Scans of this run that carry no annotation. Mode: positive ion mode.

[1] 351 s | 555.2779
         m/z    intensity
     555.276          100
     518.928            9
     386.164            9
     227.993            8
     187.159            7
     324.974            7
     398.056            7
     445.061            7
     459.115            7
     331.153            6
     299.079            6
     435.654            6
     509.169            6
     258.019            6
     366.995            6
     372.172            6
     351.002            6
     431.202            5
     297.203            5
     513.171            5
     461.936            4
     320.957            4
     517.123            4
     339.671            4
     395.102            4
     356.314            3
     381.898            3
     513.769            2

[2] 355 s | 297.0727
         m/z    intensity
     268.265          100
     282.280           17
     269.266           16
     214.990           11
     215.974            7
     254.189            5
     203.114            4
     169.973            4

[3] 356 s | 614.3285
         m/z    intensity
     311.257          100
     188.091           39
     312.261           14
     512.276           12
     294.077           11
     530.287           10
     276.064            6
     531.318            6
     239.992            6
     189.094            6
     220.036            6
     403.852            5
     325.134            4
     512.328            4
     448.180            4
     421.947            4

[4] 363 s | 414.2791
         m/z    intensity
     237.128          100
     315.176           30
     238.130           11
     316.178            9
     209.132            9
     399.068            6
     329.066            4
     179.082            4

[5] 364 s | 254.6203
         m/z    intensity
     210.967          100
     226.937           74
     229.981           50
     179.050           48
     239.974           46
     201.165           44
     196.088           42
     246.989           42
     192.954           37
     228.982           34
     223.103           34
     179.106           33
     174.053           32
     181.136           29
     212.978           29
     183.071           27
     247.988           25
     177.934           24
     228.938           24
     213.960           21
     182.008           15

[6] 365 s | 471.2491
         m/z    intensity
     431.217          100
     447.181           48
     311.259           38
     448.181           15
     413.206           11
     469.184            9
     429.169            8
     195.004            7
     312.268            7
     465.193            7
     351.250            7
     391.159            5
     432.220            5

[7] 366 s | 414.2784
         m/z    intensity
     237.128          100
     315.177           27
     238.130           23
     316.181           18
     178.087            7
     210.145            7
     301.144            5
     317.094            5
     391.145            5
     245.015            5
     396.203            5
     192.958            4
     397.214            4
     191.109            4
     331.207            4

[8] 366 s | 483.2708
         m/z    intensity
     311.258          100
     312.263           27
     253.087           15
     188.951           14
     237.221           13
     220.210           10
     264.099           10
     313.265            9
     300.006            9
     447.191            9
     481.203            7
     178.049            7
     324.086            7
     339.088            7
     329.282            7
     451.078            7
     396.211            7
     263.202            7
     373.080            7
     336.138            6
     325.140            6
     331.281            6
     358.985            6
     303.177            6
     448.182            5

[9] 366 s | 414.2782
         m/z    intensity
     237.127          100
     315.172           43
     238.132           26
     316.189            9
     284.206            8
     310.874            7
     393.286            7
     260.991            6
     377.200            6
     280.137            4
     329.947            4

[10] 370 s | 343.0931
         m/z    intensity
     261.015          100
     262.016           21
     282.277           16
     263.007            9
     261.069            7
     228.064            5
     229.107            5
     195.127            4

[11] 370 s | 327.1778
         m/z    intensity
     268.261          100
     195.143           11
     229.181            9
     273.024            9
     244.231            8
     179.073            8
     239.072            6
     251.023            6
     255.808            6
     318.936            5
     325.229            5

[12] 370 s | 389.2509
         m/z    intensity
     389.252          100
     315.136           23
     203.076           16
     215.125           16
     266.139           16
     243.096           15
     220.953           15
     303.113           14
     319.200           14
     316.949           13
     387.163           12
     369.102           11
     361.118           10
     248.908            9
     185.128            9
     335.092            8
     321.120            5

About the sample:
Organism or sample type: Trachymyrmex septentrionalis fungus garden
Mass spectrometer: maXis
This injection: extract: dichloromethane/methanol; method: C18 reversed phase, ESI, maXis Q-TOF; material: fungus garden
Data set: NSF T septentrionalis Fungus Gardens Extracts 01
